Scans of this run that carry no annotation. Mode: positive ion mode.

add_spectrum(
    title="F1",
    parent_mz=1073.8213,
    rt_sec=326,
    m_z=[1073.8158, 725.5298, 724.5477, 723.5388, 664.4760, 664.4392, 540.4778],
    intensity=[73, 2, 6, 100, 11, 2, 4]
)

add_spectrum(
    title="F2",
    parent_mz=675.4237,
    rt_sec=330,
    m_z=[675.4189, 673.3831, 657.5353, 657.5007, 617.1844, 184.0725],
    intensity=[100, 3, 2, 1, 1, 69]
)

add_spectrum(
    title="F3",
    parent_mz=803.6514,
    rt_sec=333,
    m_z=[803.6589, 744.4644, 743.4634, 620.4765, 619.4639, 598.4927, 413.2670, 220.1782, 219.1743, 184.0739],
    intensity=[55, 27, 3, 21, 3, 4, 100, 6, 7, 14]
)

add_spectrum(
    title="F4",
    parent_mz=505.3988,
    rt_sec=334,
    m_z=[505.3946, 470.3691, 219.1698, 115.0858, 59.0625],
    intensity=[100, 5, 5, 2, 33]
)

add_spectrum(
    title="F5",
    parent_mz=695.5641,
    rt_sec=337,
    m_z=[695.5570, 693.3289, 678.4902, 636.4932, 580.5353, 512.4975, 488.4962, 488.4840],
    intensity=[100, 1, 3, 21, 16, 9, 1, 1]
)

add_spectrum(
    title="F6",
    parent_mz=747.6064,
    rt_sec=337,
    m_z=[747.6016, 729.5886, 689.5558, 184.0728],
    intensity=[100, 2, 72, 34]
)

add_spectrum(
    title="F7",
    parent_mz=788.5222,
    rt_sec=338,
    m_z=[788.5198, 730.5356, 729.4548, 729.4196, 701.5547, 605.4511, 184.0731],
    intensity=[100, 89, 7, 2, 5, 5, 12]
)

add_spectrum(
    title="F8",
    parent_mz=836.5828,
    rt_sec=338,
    m_z=[778.5328, 777.5388, 776.5179, 754.5317, 717.4500, 595.4694, 593.4648, 184.0712],
    intensity=[100, 4, 14, 3, 3, 3, 2, 14]
)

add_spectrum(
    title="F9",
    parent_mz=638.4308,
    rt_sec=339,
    m_z=[638.4324, 621.3080, 565.2470, 509.1858, 453.1268, 335.1772, 223.0546, 88.1127],
    intensity=[100, 66, 11, 11, 4, 3, 2, 19]
)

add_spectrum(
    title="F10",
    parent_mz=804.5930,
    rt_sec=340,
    m_z=[801.9886, 787.5369, 731.4708, 222.1828, 221.1808, 220.1775, 219.1743, 184.0734],
    intensity=[7, 39, 3, 7, 42, 94, 85, 100]
)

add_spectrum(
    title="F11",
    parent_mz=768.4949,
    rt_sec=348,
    m_z=[757.5613, 756.5660, 709.4932, 709.4177, 627.5161, 585.4973, 579.5237, 184.0721, 162.9556],
    intensity=[7, 11, 8, 56, 6, 4, 13, 100, 5]
)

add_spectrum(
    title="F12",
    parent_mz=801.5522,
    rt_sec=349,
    m_z=[801.5582, 784.5186, 728.4589, 219.1739, 184.0722],
    intensity=[100, 11, 1, 47, 4]
)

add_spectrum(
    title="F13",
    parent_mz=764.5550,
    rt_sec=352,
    m_z=[764.5551, 756.5542, 744.4583, 743.4644, 734.5612, 734.5437, 734.0333, 733.5297, 730.5539, 727.5777, 726.5621, 725.5559, 706.5808, 705.5889, 705.5475, 705.4431, 704.5417, 703.5653, 667.4944, 667.4734, 667.4501, 666.5195, 666.4742, 623.5013, 620.4917, 619.4559, 581.4421, 579.5289, 543.4852, 542.4935, 445.2272, 186.0766, 185.0765, 184.0717],
    intensity=[100, 3, 2, 4, 1, 2, 1, 2, 1, 2, 13, 18, 32, 5, 1, 2, 1, 2, 1, 1, 1, 1, 4, 7, 1, 2, 1, 12, 1, 2, 1, 2, 3, 12]
)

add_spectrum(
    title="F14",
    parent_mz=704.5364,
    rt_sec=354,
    m_z=[702.3344, 686.5672, 185.0752, 184.9617, 184.0729, 124.9998, 86.0974],
    intensity=[10, 22, 44, 6, 100, 9, 3]
)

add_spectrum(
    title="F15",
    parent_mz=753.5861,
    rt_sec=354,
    m_z=[753.5774, 744.5014, 744.4594, 743.4680, 727.5503, 726.5594, 725.5560, 705.6013, 704.5768, 704.5360, 703.5756, 694.4471, 667.5087, 667.4718, 666.4921, 666.4607, 620.4802, 619.4760, 597.4702, 543.5112, 543.4825, 542.4879, 524.3154, 313.2756, 184.0731],
    intensity=[100, 1, 3, 4, 1, 21, 24, 1, 15, 1, 21, 2, 2, 5, 7, 2, 2, 3, 2, 1, 1, 7, 1, 1, 27]
)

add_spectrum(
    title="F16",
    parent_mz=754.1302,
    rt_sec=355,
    m_z=[745.4799, 744.4551, 727.5861, 727.5545, 727.5205, 726.6270, 726.5585, 725.5741, 725.5408, 705.5863, 704.6152, 704.5805, 704.5481, 703.5934, 703.5654, 667.4914, 666.4863, 625.9301, 621.4941, 620.4870, 620.4501, 543.4980, 542.5106, 542.4810, 524.3145, 520.4992, 185.0746, 184.0720, 86.1014],
    intensity=[8, 7, 6, 18, 9, 3, 70, 15, 37, 21, 5, 42, 19, 17, 15, 10, 6, 9, 7, 7, 16, 16, 13, 6, 3, 9, 8, 100, 5]
)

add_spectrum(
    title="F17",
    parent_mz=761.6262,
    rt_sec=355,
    m_z=[761.6167, 703.5728, 184.0722],
    intensity=[26, 100, 22]
)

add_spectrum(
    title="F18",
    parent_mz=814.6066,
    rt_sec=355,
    m_z=[814.6024, 756.5533, 184.0726],
    intensity=[31, 100, 11]
)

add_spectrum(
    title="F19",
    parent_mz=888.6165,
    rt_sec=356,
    m_z=[830.5599, 628.5309, 627.5338, 342.3018, 341.3047, 184.0722],
    intensity=[100, 77, 9, 3, 3, 7]
)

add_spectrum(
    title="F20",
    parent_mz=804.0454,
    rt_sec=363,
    m_z=[804.0409, 802.5339, 801.9772, 779.5402, 778.5308, 746.5516, 745.4761, 744.4665, 621.4837, 620.4734, 619.4761, 599.5023, 184.0724, 146.9815],
    intensity=[13, 7, 5, 5, 6, 3, 100, 7, 72, 8, 3, 11, 6, 6]
)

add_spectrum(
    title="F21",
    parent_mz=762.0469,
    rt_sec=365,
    m_z=[762.0408, 756.5493, 756.5099, 745.5804, 745.5534, 744.5722, 744.5427, 732.5102, 725.5798, 725.5481, 704.5609, 703.5750, 682.4484, 666.4901, 666.4627, 664.2601, 633.9323, 622.9357, 621.9156, 621.4998, 621.4667, 599.5327, 599.4900, 573.4780, 546.5263, 528.3519, 502.4922, 502.3462, 502.3250, 500.3118, 186.0817, 185.0757, 184.0722],
    intensity=[100, 5, 1, 1, 1, 1, 1, 2, 2, 5, 5, 22, 1, 1, 1, 1, 2, 1, 1, 1, 1, 1, 2, 4, 2, 1, 2, 1, 4, 4, 1, 2, 13]
)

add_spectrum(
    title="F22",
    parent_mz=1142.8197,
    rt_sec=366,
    m_z=[1142.8306, 829.5613, 828.5497, 805.5571, 804.5841, 804.5470, 802.5209, 782.5812, 778.6016, 778.5303, 753.5835, 752.5881, 752.5640, 751.5696, 745.4802, 728.5176, 726.5516, 725.5483, 694.4886, 693.4829, 692.5232, 692.5065, 692.4933, 568.5035],
    intensity=[100, 1, 3, 4, 2, 9, 2, 2, 2, 10, 2, 19, 7, 57, 2, 6, 3, 9, 1, 5, 1, 2, 1, 1]
)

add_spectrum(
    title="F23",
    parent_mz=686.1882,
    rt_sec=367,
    m_z=[686.1807, 669.1615, 447.1015, 429.0849, 391.3025, 391.2846, 373.0815, 371.1016, 355.0702, 341.0129, 297.0827, 281.0510, 279.1526, 266.9996, 225.0435, 223.0644, 207.0270, 149.0237],
    intensity=[100, 7, 4, 8, 3, 20, 6, 32, 60, 5, 9, 19, 4, 9, 2, 11, 3, 7]
)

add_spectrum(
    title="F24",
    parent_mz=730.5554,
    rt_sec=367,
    m_z=[728.2653, 712.5839, 185.0760, 184.0730, 124.9998],
    intensity=[4, 8, 26, 100, 3]
)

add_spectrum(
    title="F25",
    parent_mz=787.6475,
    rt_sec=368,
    m_z=[729.5878, 728.4666, 727.5692, 185.0750, 184.0722],
    intensity=[100, 2, 5, 3, 33]
)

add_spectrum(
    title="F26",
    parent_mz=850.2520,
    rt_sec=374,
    m_z=[850.2504, 828.5550, 815.2155, 806.5714, 734.5915, 732.5474, 593.1564, 577.1252, 519.1379, 503.1043, 463.1295, 445.1210, 429.0885, 415.0313, 371.1003, 355.0693, 341.0152, 297.0787, 281.0502, 267.0082, 266.9962, 223.0619, 221.0875, 184.0713, 147.0662],
    intensity=[100, 1, 13, 1, 1, 3, 1, 2, 3, 4, 1, 15, 11, 1, 24, 28, 6, 3, 7, 1, 1, 3, 2, 4, 1]
)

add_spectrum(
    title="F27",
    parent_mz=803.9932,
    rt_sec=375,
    m_z=[784.5840, 783.5692, 782.6378, 782.5710, 745.4792, 621.5261, 621.4843, 599.4941, 313.2744, 185.0752, 184.0727, 146.9814, 125.0002],
    intensity=[29, 100, 2, 91, 84, 5, 69, 8, 2, 10, 89, 4, 3]
)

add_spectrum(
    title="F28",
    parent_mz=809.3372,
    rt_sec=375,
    m_z=[806.9986, 186.0771, 185.0764, 184.0731],
    intensity=[5, 10, 24, 100]
)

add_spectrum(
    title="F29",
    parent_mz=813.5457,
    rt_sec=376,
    m_z=[813.5547, 809.5881, 805.5472, 784.0074, 782.5657, 754.5201, 754.4897, 685.9262, 685.4091, 661.4178, 628.5389, 628.5013, 623.5153, 623.4810, 599.4952, 550.3528, 550.3242, 526.3306, 526.3110, 502.3099, 478.3473, 478.3233, 367.1702, 343.1849, 341.2945, 337.3298, 214.0803, 186.0811, 185.0725, 184.0725],
    intensity=[100, 2, 2, 1, 2, 1, 1, 1, 3, 1, 10, 2, 1, 1, 1, 1, 2, 3, 1, 1, 2, 6, 1, 2, 1, 1, 1, 2, 1, 17]
)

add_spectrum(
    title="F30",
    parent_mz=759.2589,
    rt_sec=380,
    m_z=[757.1514, 756.1501, 496.3389, 185.0753, 184.0727, 125.0001, 86.0978],
    intensity=[7, 2, 3, 21, 100, 9, 4]
)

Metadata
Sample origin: Homo sapiens
Method: positive mode QTOF
Clinical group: fatty liver disease (NAFLD)
Treatment: subcutaneous leptin
Material: serum
Time: 12 months
Project: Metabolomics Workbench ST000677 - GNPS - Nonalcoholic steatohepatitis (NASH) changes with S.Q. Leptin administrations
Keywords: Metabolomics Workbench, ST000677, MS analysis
